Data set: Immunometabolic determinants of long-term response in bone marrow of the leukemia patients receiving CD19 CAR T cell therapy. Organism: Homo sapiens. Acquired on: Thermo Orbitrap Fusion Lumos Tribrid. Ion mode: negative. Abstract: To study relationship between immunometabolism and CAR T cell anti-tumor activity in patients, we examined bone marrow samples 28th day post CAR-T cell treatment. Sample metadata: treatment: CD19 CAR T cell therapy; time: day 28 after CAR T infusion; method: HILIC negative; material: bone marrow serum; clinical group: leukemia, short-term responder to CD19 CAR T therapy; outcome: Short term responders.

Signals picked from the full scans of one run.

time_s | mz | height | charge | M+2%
377 | 167.0462 | 1.6e5 | - | -
377 | 166.8355 | 1.6e5 | - | -
377 | 154.8688 | 1.5e5 | - | -
377 | 172.8425 | 1.2e5 | - | -
377 | 174.8396 | 1.1e5 | - | -
377 | 156.8658 | 1.1e5 | - | -
378 | 194.9059 | 7.7e5 | - | -
378 | 263.9498 | 6.7e5 | - | -
378 | 201.8021 | 3.4e5 | - | -
378 | 136.8948 | 2.7e5 | 1 | -
378 | 265.9470 | 2.6e5 | 1 | -
378 | 236.9529 | 2.5e5 | - | -
378 | 528.2643 | 2.0e5 | 1 | -
378 | 221.1547 | 1.5e5 | - | -
378 | 427.2189 | 1.5e5 | 1 | -
378 | 193.8155 | 1.4e5 | - | -
378 | 157.8628 | 1.4e5 | - | -
378 | 127.0401 | 1.4e5 | - | -
378 | 148.8637 | 1.2e5 | - | -
378 | 263.6282 | 1.1e5 | - | -
378 | 135.8978 | 1.1e5 | - | -
378 | 174.8285 | 8.2e4 | - | -
378 | 122.9757 | 8.2e4 | - | -
378 | 141.0169 | 9.7e5 | 1 | -
378 | 117.9286 | 6.0e5 | - | -
378 | 100.0226 | 2.1e5 | - | -
378 | 224.0565 | 1.7e5 | - | -
378 | 118.9269 | 1.4e5 | - | -
378 | 279.0874 | 1.4e5 | - | -
378 | 445.1543 | 1.3e5 | 1 | -
378 | 169.8340 | 1.3e5 | - | -
378 | 509.2398 | 1.2e5 | 1 | -
378 | 167.8366 | 1.1e5 | - | -
378 | 144.0124 | 9.3e4 | - | -
378 | 431.2290 | 8.8e4 | - | -
378 | 171.8887 | 8.0e4 | - | -
379 | 464.3022 | 9.6e5 | 1 | 5
379 | 383.1924 | 1.4e5 | - | -
379 | 525.2712 | 9.5e4 | 1 | -
379 | 230.0226 | 8.2e4 | - | -
379 | 357.0830 | 4.4e5 | 1 | -
379 | 147.0663 | 2.3e5 | - | -
379 | 548.1238 | 1.4e5 | 1 | -
379 | 293.9713 | 7.8e4 | - | -
380 | 306.0580 | 3.2e5 | - | -
380 | 342.9877 | 2.8e5 | 1 | -
380 | 378.2417 | 2.2e5 | 1 | -
380 | 279.0390 | 1.8e5 | - | -
380 | 301.0210 | 1.8e5 | - | -
380 | 133.0507 | 1.7e5 | - | -
380 | 360.9983 | 1.3e5 | - | -
380 | 183.0411 | 1.2e5 | - | -
380 | 522.2611 | 9.6e4 | - | -
380 | 110.0247 | 9.4e4 | - | -
380 | 194.9938 | 9.3e4 | - | -
380 | 303.0179 | 8.2e4 | - | -
380 | 213.0044 | 8.0e4 | - | -
380 | 99.9257 | 7.6e5 | - | -
380 | 246.9918 | 4.5e5 | - | -
380 | 155.9520 | 3.3e5 | - | -
380 | 241.9737 | 1.5e5 | - | -
380 | 213.8893 | 1.3e5 | - | -
380 | 369.0830 | 9.7e4 | - | -
380 | 173.9626 | 8.8e4 | - | -
380 | 339.1663 | 7.7e4 | - | -
381 | 216.9812 | 7.6e5 | 1 | 3
381 | 160.0615 | 1.6e5 | - | -
381 | 115.0208 | 1.5e5 | - | -
381 | 215.8862 | 8.6e4 | - | -
381 | 326.8940 | 7.9e4 | - | -
382 | 221.0123 | 1.3e6 | - | -
382 | 87.0088 | 9.1e5 | 1 | 7
382 | 186.0456 | 7.9e5 | 1 | 25
382 | 100.9335 | 2.5e5 | - | -
382 | 293.0335 | 1.9e5 | - | -
382 | 71.0138 | 1.9e5 | - | -
382 | 248.9166 | 1.1e5 | - | -
382 | 88.1290 | 1.0e5 | - | -
382 | 226.9685 | 9.6e4 | - | -
382 | 223.0083 | 9.2e4 | - | -
382 | 100.9259 | 7.9e4 | - | -
382 | 149.0455 | 5.3e5 | - | -
382 | 201.0381 | 4.8e5 | 1 | -
382 | 188.9497 | 1.7e5 | - | -
382 | 209.0125 | 1.3e5 | - | -
382 | 527.2138 | 9.7e4 | - | -
382 | 270.9755 | 9.7e4 | - | -
382 | 129.9945 | 9.6e4 | - | -
382 | 146.9830 | 9.2e4 | - | -
383 | 232.9762 | 6.7e5 | 1 | -
383 | 345.1557 | 1.1e5 | - | -
383 | 154.0622 | 1.0e5 | - | -
383 | 144.0666 | 3.6e5 | - | -
383 | 171.0275 | 1.9e5 | - | -
384 | 206.0458 | 9.9e4 | - | -
385 | 256.0594 | 1.1e6 | 1 | 32
385 | 219.8455 | 1.6e5 | - | -
385 | 246.9918 | 3.8e5 | - | -
385 | 417.2134 | 1.8e5 | - | -
385 | 355.1038 | 9.5e4 | - | -
386 | 415.1977 | 8.0e5 | 1 | -
386 | 258.0749 | 1.2e6 | 1 | 33
386 | 257.8192 | 1.2e6 | - | -
386 | 255.8222 | 1.1e6 | - | -
386 | 230.9969 | 5.8e5 | 1 | -
386 | 511.2918 | 4.4e5 | 1 | -
386 | 259.8161 | 4.0e5 | 1 | -
386 | 261.8924 | 3.3e5 | - | -
386 | 222.0983 | 2.1e5 | - | -
386 | 285.0940 | 1.0e5 | - | -
386 | 87.0200 | 1.0e5 | - | -
386 | 357.0830 | 1.0e5 | - | -
386 | 437.1797 | 7.9e4 | - | -
386 | 252.9790 | 7.9e4 | - | -
387 | 540.1356 | 3.1e5 | 1 | -
387 | 236.9529 | 2.2e5 | - | -
387 | 263.8894 | 1.9e5 | - | -
387 | 213.8799 | 8.5e4 | - | -
387 | 174.8872 | 8.4e4 | - | -
387 | 258.8189 | 7.7e4 | - | -
388 | 150.0560 | 5.9e5 | 1 | -
388 | 171.9469 | 3.4e5 | - | -
388 | 216.9812 | 2.4e5 | - | -
388 | 382.0313 | 1.5e5 | 1 | 38
388 | 98.9719 | 1.5e5 | - | -
388 | 161.9137 | 1.3e5 | - | -
388 | 458.0553 | 8.1e4 | - | -
388 | 137.0243 | 1.0e5 | - | -
388 | 495.0374 | 8.5e4 | - | -
389 | 318.0287 | 5.0e5 | 1 | -
389 | 276.0620 | 8.6e4 | - | -
389 | 194.9059 | 9.9e5 | - | -
389 | 254.0801 | 4.3e5 | - | -
389 | 281.0990 | 3.5e5 | - | -
389 | 195.9058 | 1.4e5 | - | -
389 | 256.0771 | 1.4e5 | - | -
389 | 146.0822 | 8.3e4 | - | -
390 | 155.0098 | 1.6e5 | - | -
390 | 111.0200 | 1.6e5 | - | -
390 | 282.9894 | 7.7e4 | - | -
390 | 88.0405 | 7.9e5 | - | -
390 | 261.0074 | 4.3e5 | 1 | -
390 | 133.0507 | 2.3e5 | - | -
390 | 169.0982 | 1.6e5 | - | -
390 | 223.0337 | 1.4e5 | - | -
390 | 101.9337 | 8.5e4 | - | -
390 | 299.0767 | 7.9e4 | - | -
390 | 264.9506 | 7.7e4 | - | -
391 | 100.9336 | 7.9e5 | - | -
391 | 147.0451 | 6.9e5 | - | -
391 | 191.0197 | 5.1e5 | 1 | -
391 | 261.0412 | 4.9e5 | - | -
391 | 257.9837 | 4.6e5 | 1 | -
391 | 208.9346 | 3.8e5 | - | -
391 | 247.0781 | 3.1e5 | 1 | -
391 | 246.0748 | 2.6e5 | - | -
391 | 115.9207 | 2.2e5 | - | -
391 | 195.0448 | 1.8e5 | - | -
391 | 210.9316 | 1.7e5 | - | -
391 | 245.9837 | 1.3e5 | - | -
391 | 222.0303 | 1.3e5 | - | -
391 | 132.9235 | 1.2e5 | - | -
391 | 277.0151 | 1.1e5 | - | -
391 | 193.0354 | 1.1e5 | - | -
391 | 352.1362 | 9.9e4 | - | -
391 | 134.8913 | 9.7e4 | - | -
391 | 142.9442 | 9.5e4 | - | -
391 | 318.9999 | 9.4e4 | - | -
391 | 394.0554 | 8.4e4 | - | -
391 | 72.0090 | 7.9e4 | - | -
391 | 239.0595 | 7.7e4 | - | -
391 | 393.0525 | 7.7e4 | - | -
392 | 148.0485 | 7.7e5 | 1 | -
392 | 129.0193 | 4.7e5 | 1 | -
392 | 194.0458 | 2.1e5 | - | -
392 | 147.0299 | 1.5e5 | - | -
392 | 263.0382 | 1.3e5 | - | -
392 | 244.0826 | 1.3e5 | - | -
392 | 285.0857 | 1.3e5 | - | -
392 | 345.1385 | 1.2e5 | - | -
392 | 278.9813 | 1.1e5 | - | -
392 | 344.1351 | 1.1e5 | - | -
392 | 116.0505 | 1.1e5 | - | -
392 | 85.0295 | 9.1e4 | - | -
392 | 232.9761 | 3.8e5 | - | -
392 | 288.9658 | 2.7e5 | - | -
392 | 99.0087 | 1.3e5 | - | -
393 | 269.0878 | 3.4e5 | 1 | -
393 | 119.9469 | 2.6e5 | - | -
393 | 159.9393 | 2.0e5 | - | -
393 | 121.9440 | 1.0e5 | - | -
393 | 201.9575 | 8.0e4 | - | -
394 | 179.0561 | 6.1e5 | 1 | -
394 | 242.0518 | 5.5e5 | 1 | -
394 | 188.0928 | 4.4e5 | 1 | -
394 | 155.0018 | 3.6e5 | - | -
394 | 243.0180 | 2.4e5 | - | -
394 | 113.0244 | 2.3e5 | - | -
394 | 290.9688 | 1.2e5 | - | -
394 | 156.9446 | 9.2e4 | - | -
394 | 432.9538 | 7.9e4 | 1 | -
394 | 298.0700 | 3.2e5 | - | -
394 | 216.0876 | 3.2e5 | - | -
394 | 286.0001 | 2.6e5 | 1 | 21
394 | 161.0456 | 2.3e5 | - | -
394 | 331.0672 | 2.3e5 | - | -
394 | 244.0358 | 1.6e5 | - | -
394 | 325.0890 | 1.6e5 | - | -
394 | 300.0670 | 1.2e5 | - | -
394 | 144.0302 | 1.2e5 | - | -
394 | 367.1055 | 1.1e5 | - | -
394 | 293.0491 | 9.2e4 | - | -
395 | 258.0749 | 2.9e5 | - | -
395 | 103.0033 | 2.4e5 | - | -
395 | 98.0247 | 2.3e5 | - | -
395 | 283.0789 | 1.6e5 | 1 | -
395 | 264.0837 | 1.4e5 | - | -
395 | 260.0720 | 9.9e4 | - | -
395 | 222.0983 | 9.9e4 | - | -
395 | 237.0647 | 8.4e4 | - | -
395 | 137.0355 | 8.4e4 | - | -
395 | 455.2290 | 8.3e4 | - | -
396 | 171.0663 | 9.7e5 | 1 | -
396 | 183.0775 | 7.9e5 | 1 | -
396 | 255.0874 | 6.7e5 | 1 | -
396 | 217.0483 | 6.7e5 | - | -
396 | 117.0193 | 4.0e5 | - | -
396 | 245.0433 | 3.8e5 | - | -
396 | 149.0455 | 3.1e5 | - | -
396 | 165.0671 | 2.8e5 | - | -
396 | 127.0765 | 2.4e5 | - | -
396 | 219.0455 | 2.1e5 | - | -
396 | 143.0349 | 2.0e5 | - | -
396 | 207.0774 | 2.0e5 | - | -
396 | 153.0921 | 1.8e5 | - | -
396 | 263.0092 | 1.6e5 | - | -
396 | 144.0454 | 1.6e5 | - | -
396 | 181.0143 | 1.6e5 | - | -
396 | 245.1395 | 1.4e5 | - | -
396 | 95.9761 | 1.4e5 | - | -
396 | 247.0404 | 1.4e5 | - | -
396 | 262.9867 | 1.3e5 | - | -
396 | 211.0976 | 1.1e5 | - | -
396 | 178.0370 | 1.1e5 | - | -
396 | 189.0768 | 1.0e5 | - | -
396 | 199.0976 | 9.8e4 | - | -
396 | 146.0611 | 8.7e4 | - | -
396 | 131.0349 | 1.1e6 | 1 | -
396 | 187.0976 | 5.9e5 | 1 | -
396 | 271.9630 | 5.8e5 | 1 | -
396 | 147.0662 | 3.1e5 | - | -
396 | 181.0718 | 2.8e5 | - | -
396 | 190.0510 | 2.7e5 | 1 | -
396 | 202.9289 | 1.8e5 | - | -
396 | 243.1238 | 1.6e5 | - | -
396 | 219.0638 | 1.3e5 | - | -
396 | 87.0452 | 1.1e5 | - | -
396 | 230.0129 | 1.1e5 | - | -
396 | 128.0353 | 9.4e4 | - | -
397 | 173.0819 | 5.5e5 | - | -
397 | 185.0819 | 3.2e5 | - | -
397 | 212.0904 | 2.9e5 | - | -
397 | 165.1484 | 1.9e5 | - | -
397 | 323.1630 | 1.3e5 | - | -
397 | 105.0162 | 6.7e5 | - | -
397 | 202.1084 | 2.4e5 | 1 | -
398 | 174.0771 | 2.9e5 | - | -
398 | 159.0663 | 6.2e5 | 1 | -
398 | 323.0807 | 3.1e5 | - | -
399 | 128.0717 | 1.5e5 | - | -
399 | 261.0286 | 8.0e4 | - | -
400 | 217.0483 | 4.6e5 | 1 | 30
400 | 257.8192 | 8.1e4 | - | -
401 | 251.1037 | 4.0e5 | 1 | -
401 | 176.0928 | 1.2e5 | - | -
401 | 539.2504 | 9.9e4 | 1 | -
401 | 261.1244 | 8.4e4 | - | -
401 | 145.0142 | 3.7e5 | 1 | -
401 | 328.1516 | 8.2e4 | - | -
402 | 300.0184 | 3.7e5 | - | -
402 | 322.0004 | 2.1e5 | - | -
402 | 146.9830 | 9.6e4 | - | -
403 | 156.0527 | 4.8e5 | 1 | -
403 | 199.0585 | 6.3e5 | 1 | -
403 | 321.1473 | 2.0e5 | 1 | -
404 | 357.1094 | 4.8e5 | 1 | -
404 | 189.0405 | 1.9e5 | 1 | -
404 | 173.0042 | 1.3e5 | - | -
404 | 72.9931 | 1.0e5 | - | -
404 | 415.0681 | 8.7e4 | - | -
404 | 201.1245 | 7.9e4 | - | -
405 | 186.0772 | 5.2e5 | 1 | -
405 | 88.0404 | 1.7e5 | - | -
405 | 188.0929 | 1.1e5 | - | -
405 | 244.0358 | 7.8e4 | - | -
406 | 212.0904 | 5.3e5 | 1 | -
406 | 218.1033 | 4.4e5 | 1 | -
406 | 325.0963 | 4.1e5 | 1 | -
406 | 94.9806 | 1.5e5 | - | -
406 | 337.0567 | 1.4e5 | - | -
406 | 218.0934 | 1.3e5 | - | -
406 | 341.9661 | 1.2e5 | 1 | -
406 | 290.9689 | 1.1e5 | - | -
406 | 182.0320 | 1.1e5 | - | -
406 | 208.9346 | 6.5e5 | - | -
406 | 119.0169 | 6.0e5 | - | -
406 | 286.9120 | 1.7e5 | - | -
406 | 168.8362 | 1.5e5 | - | -
406 | 195.9058 | 1.4e5 | - | -
406 | 298.1408 | 1.3e5 | - | -
406 | 174.9340 | 9.5e4 | - | -
406 | 288.0765 | 8.7e4 | - | -
406 | 288.9090 | 7.9e4 | - | -
407 | 194.9059 | 9.1e5 | - | -
407 | 210.9315 | 2.6e5 | - | -
407 | 272.8832 | 1.6e5 | - | -
407 | 196.9019 | 9.8e4 | - | -
407 | 114.9340 | 1.9e5 | - | -
407 | 323.0807 | 7.9e4 | - | -
408 | 146.9659 | 4.4e5 | - | -
408 | 170.8332 | 2.3e5 | - | -
408 | 115.0036 | 2.0e5 | - | -
408 | 96.9762 | 2.0e5 | - | -
408 | 236.9529 | 1.8e5 | - | -
408 | 116.0099 | 1.6e5 | - | -
408 | 172.8305 | 1.4e5 | - | -
408 | 118.9268 | 1.1e5 | - | -
408 | 235.9536 | 1.1e5 | - | -
408 | 528.0465 | 9.9e4 | - | -
408 | 181.0367 | 1.0e6 | 1 | -
408 | 470.0878 | 7.2e5 | 1 | 4
408 | 217.0030 | 5.3e5 | - | -
408 | 294.0554 | 2.6e5 | 1 | -
408 | 300.0184 | 2.5e5 | - | -
408 | 116.9724 | 2.2e5 | - | -
408 | 232.9247 | 2.1e5 | - | -
408 | 155.0463 | 1.2e5 | - | -
408 | 217.0483 | 9.2e4 | - | -
408 | 343.0671 | 8.4e4 | - | -
408 | 254.9611 | 8.1e4 | - | -
408 | 492.0700 | 7.7e4 | - | -
409 | 172.9579 | 4.9e5 | - | -
409 | 202.9390 | 2.0e5 | - | -
409 | 98.9719 | 1.9e5 | - | -
409 | 154.9474 | 1.4e5 | - | -
409 | 234.9758 | 1.3e5 | - | -
409 | 204.9363 | 7.9e4 | - | -
409 | 87.0200 | 3.2e5 | - | -
409 | 196.9943 | 2.6e5 | - | -
409 | 269.0879 | 1.3e5 | - | -
410 | 221.0307 | 5.0e5 | - | -
410 | 181.0718 | 3.7e5 | - | -
410 | 179.0382 | 2.6e5 | - | -
410 | 132.9463 | 1.9e5 | - | -
410 | 228.0643 | 1.1e5 | - | -
410 | 328.9007 | 1.0e5 | - | -
412 | 178.2951 | 8.2e4 | - | -
412 | 132.9464 | 2.5e5 | - | -
412 | 338.9294 | 1.7e5 | - | -
412 | 744.8551 | 1.2e5 | - | -
412 | 134.9436 | 8.7e4 | - | -
412 | 426.8776 | 8.0e4 | - | -
413 | 142.9752 | 9.5e5 | 1 | 6
413 | 187.0014 | 7.4e5 | 1 | 7
413 | 646.8774 | 6.9e5 | 1 | 39
413 | 356.9415 | 2.3e5 | - | -
413 | 454.9191 | 2.2e5 | 1 | -
413 | 436.9067 | 1.2e5 | - | -
413 | 394.2520 | 1.1e5 | - | -
413 | 552.8967 | 1.0e5 | - | -
413 | 382.9558 | 9.1e4 | - | -
413 | 171.0065 | 8.8e4 | - | -
415 | 336.9711 | 2.3e5 | - | -
415 | 434.9483 | 1.9e5 | 1 | 32
415 | 238.9940 | 1.6e5 | - | -
415 | 210.9626 | 3.0e5 | - | -
415 | 428.0772 | 9.6e4 | - | -
416 | 184.0979 | 6.6e5 | 1 | -
416 | 325.0964 | 4.1e5 | 1 | -
416 | 283.0798 | 1.6e5 | 1 | -
416 | 235.1214 | 8.8e4 | - | -
417 | 119.0170 | 6.3e5 | 1 | -
417 | 221.0307 | 4.5e5 | - | -
417 | 274.0027 | 9.0e4 | - | -
417 | 159.9653 | 9.8e4 | - | -
417 | 142.0509 | 9.6e4 | - | -
418 | 87.0200 | 5.6e5 | - | -
418 | 160.0614 | 2.7e5 | 1 | -
418 | 246.0208 | 5.6e5 | 1 | 7
418 | 99.0087 | 8.2e4 | - | -
419 | 328.1073 | 1.2e5 | - | -
419 | 248.9953 | 9.7e4 | - | -
419 | 150.0396 | 8.1e4 | - | -
419 | 230.0468 | 2.6e5 | 1 | -
421 | 116.9285 | 1.3e6 | - | -
421 | 196.9943 | 3.2e5 | - | -
421 | 256.9611 | 8.6e4 | - | -
422 | 325.0964 | 7.5e5 | 1 | -
422 | 236.9528 | 2.6e5 | - | -
422 | 154.9474 | 1.8e5 | - | -
